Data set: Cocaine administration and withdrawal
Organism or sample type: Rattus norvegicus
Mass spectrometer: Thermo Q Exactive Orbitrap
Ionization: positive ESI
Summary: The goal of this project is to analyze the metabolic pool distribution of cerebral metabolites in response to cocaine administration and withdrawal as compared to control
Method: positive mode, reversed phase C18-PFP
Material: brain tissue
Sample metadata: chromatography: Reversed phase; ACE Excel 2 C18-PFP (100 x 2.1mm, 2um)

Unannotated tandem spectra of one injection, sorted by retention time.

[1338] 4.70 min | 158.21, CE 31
strong (>30%): 102.10
medium (5-30%): 103.17
weak (<5%): 57.11 116.12 158.18

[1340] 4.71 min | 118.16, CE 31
strong (>30%): 72.10

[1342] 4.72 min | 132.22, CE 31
strong (>30%): 86.12

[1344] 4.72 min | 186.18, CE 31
strong (>30%): 110.12 167.07 168.28 169.05
medium (5-30%): 111.12 123.13 126.18 139.10 140.10 141.09 142.98 149.15 150.43 151.16 153.10 153.98 155.07 157.18 158.22 159.24 170.05
weak (<5%): 142.02

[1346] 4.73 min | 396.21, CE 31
strong (>30%): 153.09 212.01 265.11 350.06 377.10
medium (5-30%): 166.07 260.79 264.45 334.94 336.57 339.51 349.07 351.12 352.10 363.20 364.17 367.02 368.22 378.15 379.10 381.11 382.56

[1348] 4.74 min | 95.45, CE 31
strong (>30%): 62.99 67.24 68.31 77.13

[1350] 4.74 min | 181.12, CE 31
strong (>30%): 133.09 134.13
medium (5-30%): 135.10 148.95 163.10
weak (<5%): 160.93 162.00

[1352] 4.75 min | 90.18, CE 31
strong (>30%): 61.82 72.13
medium (5-30%): 60.57
weak (<5%): 58.03

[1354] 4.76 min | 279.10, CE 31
strong (>30%): 201.03
medium (5-30%): 202.12 279.10
weak (<5%): 204.96 219.06

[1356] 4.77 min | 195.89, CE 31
strong (>30%): 163.96
medium (5-30%): 151.05 163.25 177.07 178.10
weak (<5%): 137.21 139.17 149.01 150.21 154.13 167.13 179.09 181.75

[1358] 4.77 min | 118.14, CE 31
strong (>30%): 72.10

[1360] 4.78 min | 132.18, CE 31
strong (>30%): 86.10

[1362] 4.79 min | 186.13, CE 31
strong (>30%): 110.17 167.06 169.00
medium (5-30%): 111.18 123.19 126.13 130.20 138.37 139.15 140.13 141.00 143.14 149.21 153.06 154.01 157.07 158.17 159.17 168.08
weak (<5%): 109.23 125.07 129.24

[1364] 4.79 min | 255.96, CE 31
strong (>30%): 239.12
medium (5-30%): 88.06 127.12 183.11 223.05 227.06 237.13 238.22
weak (<5%): 182.38 195.13 209.00 210.24 211.08 212.21 212.97 219.15 224.00 224.98 228.07

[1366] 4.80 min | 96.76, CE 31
strong (>30%): 55.15 69.07 79.10
medium (5-30%): 67.12 97.09

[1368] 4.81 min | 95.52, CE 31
strong (>30%): 63.15 67.20 95.24
medium (5-30%): 77.15 78.13

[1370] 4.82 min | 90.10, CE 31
strong (>30%): 61.96 72.08
medium (5-30%): 60.96
weak (<5%): 57.10 90.14

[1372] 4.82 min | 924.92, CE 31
strong (>30%): 868.27 892.73 896.33 906.33 909.07 910.75
medium (5-30%): 621.37 622.29 689.41 752.09 765.07 766.79 776.51 782.05 828.71 849.26 884.29 891.06 898.02 900.60 907.48 911.36

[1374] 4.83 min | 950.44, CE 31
strong (>30%): 708.07 776.43 820.12 834.19 836.44 855.55 874.11 896.25 915.25 919.46 920.70 924.18 930.70 931.82 933.00 933.66 935.39
medium (5-30%): 852.94 870.50 900.55 901.73 928.07

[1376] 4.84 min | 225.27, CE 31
strong (>30%): 100.09
medium (5-30%): 143.17
weak (<5%): 83.14 101.19

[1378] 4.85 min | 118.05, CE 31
strong (>30%): 72.09

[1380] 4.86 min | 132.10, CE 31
strong (>30%): 86.25

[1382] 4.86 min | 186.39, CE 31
strong (>30%): 57.19 71.10 85.18 110.16 167.13 168.21 169.03
medium (5-30%): 99.12 111.19 123.22 126.10 139.21 140.13 143.13 151.19 153.09 154.07 155.03 157.05 158.09 159.17 170.07

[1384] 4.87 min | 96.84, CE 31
strong (>30%): 55.13 69.01 79.21
weak (<5%): 67.06

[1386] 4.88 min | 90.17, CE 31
strong (>30%): 62.01 72.11
medium (5-30%): 61.07
weak (<5%): 73.12 90.21

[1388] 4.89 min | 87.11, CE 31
strong (>30%): 69.11
medium (5-30%): 55.13

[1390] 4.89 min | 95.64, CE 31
strong (>30%): 67.20 68.24 96.02
medium (5-30%): 63.20

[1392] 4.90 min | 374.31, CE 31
strong (>30%): 341.97 359.71
medium (5-30%): 327.21
weak (<5%): 229.21 328.24 343.13 344.39 345.22

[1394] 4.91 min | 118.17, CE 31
strong (>30%): 72.17

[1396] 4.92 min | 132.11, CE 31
strong (>30%): 86.24
